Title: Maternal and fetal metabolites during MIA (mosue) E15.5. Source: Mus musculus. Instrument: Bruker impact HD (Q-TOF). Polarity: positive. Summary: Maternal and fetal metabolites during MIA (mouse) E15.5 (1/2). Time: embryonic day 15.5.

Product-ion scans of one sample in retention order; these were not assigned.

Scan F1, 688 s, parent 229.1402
115.9653 11
135.1175 6
136.0812 15
148.0874 12
163.9642 16
164.9553 7
166.0519 11
186.0238 10
211.1271 35
229.1423 100

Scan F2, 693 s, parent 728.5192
86.0975 5
124.9989 4
146.9812 20
184.0719 100
523.4758 8
524.4797 5
545.4517 13
546.4518 4
669.4448 16
728.5223 66

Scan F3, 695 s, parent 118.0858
78.9954 12
118.0843 100

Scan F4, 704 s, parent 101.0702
98.0045 7
101.0697 100

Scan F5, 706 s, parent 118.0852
114.9577 6
118.0870 100

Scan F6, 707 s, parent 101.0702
79.9956 9
89.0009 9
99.0048 5
101.0694 100

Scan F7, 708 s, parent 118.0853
100.0745 8
118.0861 100

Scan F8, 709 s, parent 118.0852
116.9783 8
117.0640 7
117.9574 34
117.9795 4
118.0855 100
118.1226 6

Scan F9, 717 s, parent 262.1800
171.0765 84
189.0933 87
215.1019 100
238.0058 75
246.0849 59
251.9100 38
260.2111 87

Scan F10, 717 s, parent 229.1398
119.9739 8
130.9641 9
138.0838 11
148.0854 19
163.9568 10
184.8910 6
189.1227 9
211.1272 11
212.1594 9
229.1369 100

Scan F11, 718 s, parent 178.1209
94.8982 7
121.0831 8
122.0602 6
135.9223 15
137.9218 6
154.8918 4
178.1226 100

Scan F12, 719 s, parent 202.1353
120.0571 100
121.9868 6
124.0773 9
126.0539 6
145.0852 6
150.9687 8
162.9062 8
179.9785 9
184.0459 6
202.1327 47

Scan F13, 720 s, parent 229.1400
90.9723 5
119.9725 6
123.0834 12
131.9717 5
148.0827 5
187.9781 7
188.1086 5
189.0611 6
201.1338 6
229.1411 100

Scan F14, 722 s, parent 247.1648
121.0176 6
124.0857 100
125.0883 12
133.8560 4
162.0988 9
165.1065 9
199.9811 7
206.1509 6
222.9841 5
247.1674 55

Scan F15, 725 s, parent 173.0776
116.0501 10
127.1078 13
130.0564 4
130.0959 9
133.9293 20
173.0756 100

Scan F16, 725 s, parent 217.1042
133.9277 5
135.9254 7
153.9379 7
169.9474 7
170.0442 6
173.1029 10
217.1044 100

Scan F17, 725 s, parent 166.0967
109.0739 5
120.0812 9
124.0823 21
125.0745 11
125.0897 15
126.1035 13
138.1291 5
147.0926 9
149.0778 6
166.0941 100

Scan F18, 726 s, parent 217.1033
80.9430 7
83.0845 7
133.9298 4
149.0719 6
151.9395 7
158.1172 4
176.1068 10
176.9538 6
192.9662 9
217.1037 100

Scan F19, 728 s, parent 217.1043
128.0943 9
132.0555 6
133.9296 8
151.9403 6
189.1130 6
215.1526 8
217.1041 100

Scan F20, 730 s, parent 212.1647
100.1151 16
111.0786 22
130.0845 100
140.8458 34
167.0818 15
173.0952 13
195.1344 17

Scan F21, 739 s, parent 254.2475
120.0656 5
123.0421 5
137.0543 5
172.0945 9
178.0513 5
194.1091 5
195.2141 6
212.2425 7
228.1290 5
254.2447 100

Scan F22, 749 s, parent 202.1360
75.9536 11
120.0573 100
122.0553 16
133.9578 10
135.9995 14
151.9820 5
161.0856 9
179.9842 10
180.9106 11

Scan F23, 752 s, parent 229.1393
97.0609 10
119.9720 15
145.9565 9
148.0882 19
153.1339 10
161.0933 9
171.0922 9
184.9765 7
211.1276 8
229.1391 100

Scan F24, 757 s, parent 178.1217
91.0541 7
119.0399 5
121.1002 11
135.9297 8
135.9889 7
136.9214 8
137.0789 7
141.9809 10
178.1192 100

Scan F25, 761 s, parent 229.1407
119.9711 7
139.9869 4
148.0825 4
163.9630 14
169.9882 5
181.9796 5
189.1153 5
212.1668 4
227.2142 5
229.1399 100

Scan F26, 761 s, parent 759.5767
124.9995 4
146.9809 3
184.0723 100
185.0758 7
696.4600 2
697.4712 3
755.5430 2
756.5028 5
756.5427 7
759.5695 8

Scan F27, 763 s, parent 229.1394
82.9431 7
119.9772 31
165.9595 15
181.9650 10
184.1087 10
188.9836 9
189.0971 9
201.0721 9
211.1262 16
229.1387 100

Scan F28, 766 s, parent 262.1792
80.9473 9
131.0480 6
134.0707 10
159.0801 8
177.9984 15
189.1627 6
204.1005 6
217.8616 7
219.9898 7
262.1759 100

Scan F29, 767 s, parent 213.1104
95.9348 8
110.0586 4
113.0584 5
130.0851 100
144.1368 5
213.1120 32

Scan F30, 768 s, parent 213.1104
97.1026 7
129.9584 10
130.0605 8
130.0862 100
131.9248 7
136.0461 6
170.1941 19
173.0957 8
195.1235 15
213.1126 61
